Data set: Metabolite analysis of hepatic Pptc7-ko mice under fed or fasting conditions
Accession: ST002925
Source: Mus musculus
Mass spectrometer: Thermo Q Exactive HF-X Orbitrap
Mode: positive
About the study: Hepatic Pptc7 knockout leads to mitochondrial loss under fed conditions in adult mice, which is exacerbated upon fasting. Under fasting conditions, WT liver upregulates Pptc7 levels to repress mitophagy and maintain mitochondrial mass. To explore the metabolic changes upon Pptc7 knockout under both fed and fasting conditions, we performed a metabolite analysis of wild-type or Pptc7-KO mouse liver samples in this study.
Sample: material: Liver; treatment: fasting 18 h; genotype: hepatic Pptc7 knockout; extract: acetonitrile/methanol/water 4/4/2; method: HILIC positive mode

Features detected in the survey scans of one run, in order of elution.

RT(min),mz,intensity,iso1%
1.16,551.1810,4.5e5,24
1.16,106.0461,4.0e5,-
1.16,268.9984,2.6e5,-
1.17,361.2735,3.1e5,-
1.17,328.2088,2.5e5,54
1.18,664.2978,1.8e6,37
1.18,251.0903,7.0e5,-
1.20,434.3124,6.9e5,-
1.20,421.3171,5.2e5,27
1.20,446.2535,4.2e5,31
1.20,476.3065,3.4e5,-
1.20,407.3016,3.0e5,-
1.21,392.2118,5.6e5,30
1.21,183.1128,4.4e5,-
1.21,252.1087,3.2e5,-
1.21,167.0816,2.8e5,-
1.21,474.2681,2.6e5,-
1.22,181.1070,3.1e5,-
1.23,460.2690,7.3e5,-
1.23,297.1025,4.8e5,-
1.25,189.1234,6.5e5,-
1.25,288.1493,5.1e5,-
1.26,304.2850,4.8e5,-
1.26,791.4559,3.1e5,-
1.30,230.1751,4.6e5,-
1.31,154.0862,6.0e5,-
1.32,147.0764,3.1e5,-
1.34,384.7718,7.1e5,56
1.34,494.2670,6.1e5,30
1.35,256.8502,4.1e5,-
1.36,69.0454,2.5e6,-
1.36,357.1992,4.9e5,26
1.36,558.2471,3.2e5,37
1.36,682.4863,3.0e5,-
1.37,496.2731,1.5e6,31
1.37,290.2688,9.0e5,19
1.37,731.4910,6.4e5,61
1.37,726.4624,3.8e5,-
1.37,483.2488,3.6e5,30
1.37,695.4990,3.5e5,-
1.37,474.3581,2.9e5,-
1.41,518.3124,5.2e5,31
1.41,112.0590,2.8e5,-
1.42,144.9822,1.6e6,-
1.42,98.0717,4.8e5,-
1.47,81.0453,9.9e5,-
1.49,172.0402,3.1e5,-
1.49,286.2739,2.6e5,-
1.53,86.0606,4.9e5,-
1.54,187.1441,4.8e5,-
1.56,680.4800,2.5e6,45
1.56,104.0710,1.4e6,-
1.56,402.2637,1.4e6,28
1.56,457.1810,1.2e6,18
1.56,289.2566,7.0e5,-
1.56,392.1923,5.0e5,-
1.56,150.0583,4.5e5,-
1.56,607.3910,3.9e5,55
1.56,518.3343,3.0e5,-
1.57,167.0927,7.0e5,-
1.57,666.4633,4.2e5,-
1.57,538.2602,3.9e5,32
1.57,233.1494,2.9e5,-
1.58,107.9672,1.8e6,-
1.58,332.3160,4.1e5,-
1.58,560.2416,2.8e5,-
1.59,522.2861,3.0e6,28
1.59,500.3041,2.0e6,30
1.59,482.2937,2.0e6,25
1.59,123.9409,1.5e6,-
1.59,148.9934,1.5e6,-
1.59,708.5116,1.4e6,49
1.59,544.2680,9.6e5,27
1.59,517.3308,9.5e5,-
1.59,694.4958,7.2e5,-
1.59,346.2739,4.7e5,27
1.59,311.2117,3.0e5,-
1.59,352.3208,2.7e5,-
1.59,330.2637,2.6e5,-
1.60,307.2013,3.8e5,-
1.60,760.4415,3.4e5,55
1.60,164.9673,2.6e5,-
1.60,248.1856,2.6e5,-
1.60,293.8956,2.5e5,-
1.61,133.0761,2.8e5,-
1.63,140.0818,3.8e5,-
1.64,532.3130,5.6e5,-
1.65,536.2653,1.1e6,33
1.69,243.1829,3.3e6,30
1.69,485.3585,2.3e6,28
1.72,531.3099,2.1e6,-
1.72,98.0718,9.6e5,-
1.72,291.1412,3.2e5,-
1.73,120.0657,9.9e5,-
1.76,130.0864,1.4e6,7
1.77,148.0968,1.7e6,-
1.78,384.7718,1.9e6,49
1.78,256.8503,1.0e6,51
1.78,245.2223,3.1e5,-
1.79,182.0846,2.3e6,7
